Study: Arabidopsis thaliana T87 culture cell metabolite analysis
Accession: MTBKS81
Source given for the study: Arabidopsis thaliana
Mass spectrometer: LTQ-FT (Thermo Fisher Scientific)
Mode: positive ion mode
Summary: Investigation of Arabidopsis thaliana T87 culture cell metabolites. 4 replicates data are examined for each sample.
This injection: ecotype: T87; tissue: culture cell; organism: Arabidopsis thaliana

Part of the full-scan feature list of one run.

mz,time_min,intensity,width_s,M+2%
552.196,25.06,2.8e4,9,-
1385.066,25.06,2.6e4,18,-
786.262,25.06,2.1e4,7,-
276.104,25.06,1.4e4,6,-
808.243,25.06,1.2e4,4,-
343.118,25.08,4.3e4,9,-
1007.407,25.08,2.5e4,6,-
252.086,25.08,2.1e4,14,-
276.104,25.08,1.7e4,7,-
923.791,25.09,3.3e4,7,-
923.707,25.09,3.2e4,8,-
266.233,25.11,2.2e4,9,-
923.536,25.11,2.0e4,7,-
968.356,25.11,2.0e4,5,-
276.106,25.11,7.9e3,5,-
1231.167,25.12,4.2e4,8,-
266.232,25.12,4.0e4,9,-
1108.448,25.12,3.4e4,5,-
1007.498,25.12,3.2e4,12,-
923.622,25.12,2.9e4,3,-
1230.946,25.12,2.5e4,9,-
1385.313,25.12,2.3e4,5,-
252.086,25.12,2.1e4,13,-
700.269,25.12,1.5e4,4,-
1074.416,25.12,1.3e4,14,-
1231.055,25.14,3.2e4,7,-
1384.687,25.14,1.8e4,8,-
748.571,25.14,1.7e4,5,-
1385.816,25.14,1.7e4,7,-
1007.862,25.14,1.6e4,6,-
923.874,25.15,3.8e4,4,-
1108.351,25.15,2.9e4,13,-
1108.148,25.15,2.4e4,9,-
223.491,25.15,9.4e3,6,-
1231.615,25.17,3.9e4,6,-
1007.771,25.17,3.1e4,13,-
1231.278,25.18,4.5e4,8,-
681.031,25.18,1.8e4,5,-
295.267,25.18,1.1e4,23,-
1384.937,25.21,2.5e4,10,-
658.214,25.23,1.7e4,9,-
1273.918,25.27,1.9e4,6,-
252.217,25.27,1.7e4,15,-
659.216,25.27,9.2e3,6,-
1117.877,25.29,3.8e4,6,-
931.396,25.30,4.0e4,16,-
955.383,25.30,3.6e4,7,-
1396.473,25.30,2.5e4,5,-
798.773,25.30,2.1e4,6,-
1396.345,25.30,2.0e4,13,-
859.905,25.32,2.9e4,21,-
859.674,25.32,2.3e4,5,-
1274.087,25.32,1.0e4,6,-
1241.973,25.34,4.0e4,6,-
931.480,25.34,3.6e4,6,-
1241.304,25.34,3.2e4,14,-
271.188,25.34,3.2e4,10,-
1117.977,25.34,2.7e4,9,-
1242.195,25.34,1.2e4,5,-
809.325,25.34,9.5e3,9,-
748.301,25.34,6.3e3,9,-
551.192,25.35,4.2e4,17,-
1015.887,25.35,4.0e4,6,-
859.827,25.35,4.0e4,13,-
1016.343,25.35,3.5e4,7,-
1396.723,25.35,3.4e4,11,-
1396.972,25.35,3.0e4,4,-
266.233,25.35,2.9e4,7,-
1397.346,25.35,2.5e4,6,-
860.136,25.35,2.4e4,10,-
1015.794,25.35,1.9e4,8,-
859.751,25.37,4.1e4,7,-
931.314,25.37,3.2e4,6,-
1242.085,25.37,3.0e4,16,-
798.555,25.37,3.0e4,7,-
859.982,25.37,2.5e4,19,-
931.228,25.37,2.0e4,11,-
1397.225,25.37,1.7e4,7,-
748.259,25.37,1.3e4,13,-
374.141,25.37,9.5e3,11,-
1241.863,25.38,4.6e4,11,-
753.238,25.38,3.8e4,29,-
1016.432,25.38,2.9e4,7,-
1397.099,25.38,2.5e4,6,-
538.229,25.38,1.8e4,9,-
1016.070,25.40,4.2e4,13,-
1396.845,25.40,3.6e4,5,-
798.483,25.40,2.1e4,10,-
859.598,25.40,1.8e4,7,-
931.816,25.41,3.5e4,6,-
1117.372,25.41,2.9e4,10,-
1117.274,25.41,2.1e4,11,-
798.699,25.44,2.2e4,16,-
931.646,25.46,3.3e4,12,-
798.414,25.46,3.1e4,12,-
392.468,25.46,1.8e4,5,-
784.410,25.46,1.4e4,5,-
392.343,25.46,1.3e4,6,-
392.339,25.46,9.6e3,5,-
1241.351,25.46,7.0e3,8,-
